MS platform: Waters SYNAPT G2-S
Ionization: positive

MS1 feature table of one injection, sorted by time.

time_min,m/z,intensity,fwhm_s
11.93,467.202,3.7e2,6
11.93,457.322,3.3e2,4
11.93,583.302,3.0e2,6
11.93,730.933,2.8e2,3
11.93,631.566,2.8e2,8
11.93,151.039,2.3e2,4
11.93,445.222,4.4e2,4
11.93,569.296,4.0e2,3
11.93,584.470,3.1e2,1
11.93,124.025,2.6e2,2
11.93,457.288,2.3e2,2
11.94,393.314,2.6e2,3
11.94,321.240,2.3e2,7
11.94,981.599,3.8e2,2
11.94,605.422,3.2e2,7
11.94,929.722,2.7e2,2
11.95,570.305,3.1e2,2
11.95,457.318,2.8e2,1
11.95,200.201,2.5e2,6
11.95,183.113,2.4e2,2
11.95,515.351,2.3e2,2
11.95,576.292,4.8e2,2
11.95,645.499,3.4e2,2
11.95,343.295,3.1e2,3
11.95,791.560,2.6e2,2
11.95,319.226,2.4e2,4
11.95,301.285,5.4e2,11
11.95,557.445,4.9e2,6
11.95,980.586,4.0e2,3
11.95,366.139,3.7e2,7
11.95,195.123,3.3e2,3
11.95,419.315,2.6e2,2
11.96,601.471,3.9e2,4
11.96,894.552,2.9e2,4
11.96,408.339,4.8e2,2
11.96,631.562,3.1e2,1
11.96,360.363,3.0e2,2
11.96,339.156,2.9e2,2
11.96,618.614,2.9e2,1
11.97,445.293,4.0e2,2
11.97,894.540,3.4e2,3
11.97,230.089,3.4e2,4
11.97,372.348,3.0e2,2
11.97,457.297,2.7e2,3
11.97,467.206,2.6e2,2
11.97,354.286,3.7e2,2
11.97,806.496,2.7e2,4
11.97,929.737,2.5e2,4
11.97,364.318,3.1e2,2
11.97,98.985,2.4e2,3
11.98,577.303,3.7e2,2
11.98,473.399,3.1e2,1
11.98,391.322,2.4e2,2
11.98,452.399,2.3e2,2
11.98,954.724,2.8e2,2
11.98,1035.376,5.0e2,3
11.98,518.373,3.7e2,6
11.98,577.370,3.3e2,3
11.98,281.247,2.7e2,6
11.99,540.444,4.4e2,3
11.99,440.356,3.1e2,1
11.99,474.348,2.9e2,8
11.99,532.384,2.9e2,4
11.99,413.291,2.7e2,3
11.99,341.093,2.7e2,12
11.99,927.712,2.5e2,3
11.99,444.209,2.3e2,3
11.99,105.034,4.3e2,5
11.99,124.088,3.8e2,2
11.99,384.568,5.2e2,3
11.99,279.232,4.5e2,6
11.99,623.292,4.1e2,3
11.99,421.224,3.5e2,3
11.99,327.080,3.4e2,2
11.99,373.309,3.2e2,2
11.99,194.118,3.1e2,2
11.99,452.368,2.6e2,3
11.99,716.442,2.4e2,3
12.00,283.264,5.4e2,7
12.00,380.335,3.2e2,7
12.00,282.278,2.8e2,5
12.00,655.379,2.4e2,3
12.00,371.161,2.3e2,3
12.01,792.670,4.7e2,2
12.01,421.335,3.9e2,2
12.01,151.040,2.9e2,3
12.01,381.251,4.1e2,2
12.01,805.492,5.1e2,7
12.01,716.435,4.3e2,9
12.01,385.066,3.7e2,3
12.01,447.354,3.3e2,2
12.02,849.521,5.4e2,4
12.02,790.562,4.2e2,4
12.02,591.264,2.4e2,2
12.02,761.468,3.1e2,9
12.02,730.933,2.9e2,5
12.02,401.266,2.8e2,9
12.02,321.240,2.6e2,5
12.02,631.568,2.6e2,4
12.02,372.346,2.3e2,4
12.03,600.462,5.4e2,1
12.03,688.519,3.6e2,6
12.03,437.314,3.3e2,6
12.03,316.285,2.7e2,6
12.03,471.328,2.6e2,3
12.03,631.558,2.5e2,3
12.03,444.336,2.3e2,2
12.03,768.121,5.0e2,6
12.03,473.399,3.8e2,2
12.03,496.419,3.6e2,6
12.03,171.150,3.5e2,8
12.03,1131.793,3.1e2,3
12.03,540.447,2.7e2,7
12.03,489.319,2.7e2,3
12.04,672.407,3.1e2,2
12.04,929.728,3.1e2,1
12.04,463.332,2.7e2,2
12.04,584.472,2.6e2,8
12.04,194.119,2.5e2,4
12.04,912.728,2.4e2,2
12.04,440.359,2.4e2,3
12.04,457.304,5.0e2,4
12.04,437.316,3.4e2,3
12.04,336.132,3.2e2,2
12.04,300.165,2.5e2,3
12.04,400.343,2.4e2,2
12.04,428.040,4.7e2,3
12.04,319.286,4.4e2,3
12.04,622.336,3.6e2,2
12.04,503.681,3.3e2,5
12.04,620.317,2.7e2,7
12.04,98.985,2.7e2,1
12.04,195.120,2.3e2,3
12.04,508.000,2.3e2,6
12.05,1036.385,3.8e2,10
12.05,954.724,3.1e2,8
12.05,488.356,2.8e2,4
12.05,790.549,2.7e2,2
12.05,405.259,2.5e2,3
12.05,737.939,2.2e2,2
12.05,151.097,4.2e2,4
12.05,936.580,3.6e2,3
12.05,351.099,3.5e2,10
12.05,911.735,3.3e2,3
12.05,1020.353,3.1e2,2
12.05,350.254,3.9e2,7
12.05,790.570,3.1e2,3
12.05,285.334,2.8e2,3
12.05,337.134,2.6e2,3
12.05,628.384,2.4e2,2
12.05,391.341,2.3e2,2
12.06,928.719,5.4e2,1
12.06,443.208,4.0e2,3
12.06,393.312,3.3e2,2
12.06,767.658,3.2e2,5
12.06,230.090,3.1e2,3
12.06,518.374,3.1e2,3
12.06,425.318,2.9e2,2
12.06,467.373,2.7e2,5
12.06,929.705,2.6e2,1
12.06,385.065,2.5e2,3
12.06,561.399,4.1e2,8
12.06,91.055,3.7e2,9
12.06,380.336,2.5e2,6
12.06,433.331,2.3e2,5
12.07,59.061,2.6e2,2
12.07,360.364,2.6e2,2
12.07,371.328,2.5e2,2
12.07,579.536,2.5e2,5
12.07,379.305,4.7e2,3
12.07,335.279,3.3e2,5
12.07,805.486,3.2e2,2
12.07,386.293,3.0e2,3
12.07,601.466,3.0e2,2
12.07,981.599,2.7e2,5
12.07,195.123,2.7e2,3
12.07,413.265,2.7e2,4
12.07,925.703,2.4e2,6
12.08,444.332,4.0e2,2
12.08,339.159,3.5e2,7
12.08,383.277,3.3e2,8
12.08,805.500,2.9e2,2
12.08,488.359,2.6e2,5
12.09,366.141,3.2e2,4
12.09,1056.367,2.6e2,10
12.09,577.517,2.6e2,8
12.09,928.707,5.0e2,7
12.09,518.696,5.0e2,8
12.09,459.181,4.9e2,4
12.09,354.284,3.7e2,9
12.09,199.074,2.8e2,2
12.09,271.154,2.7e2,7
12.09,473.325,3.3e2,8
12.10,428.034,5.3e2,4
12.10,329.249,5.1e2,4
12.10,89.060,3.3e2,4
12.10,577.307,3.3e2,3
12.10,427.310,3.3e2,4
12.10,1021.369,3.0e2,9
12.10,730.935,2.6e2,7
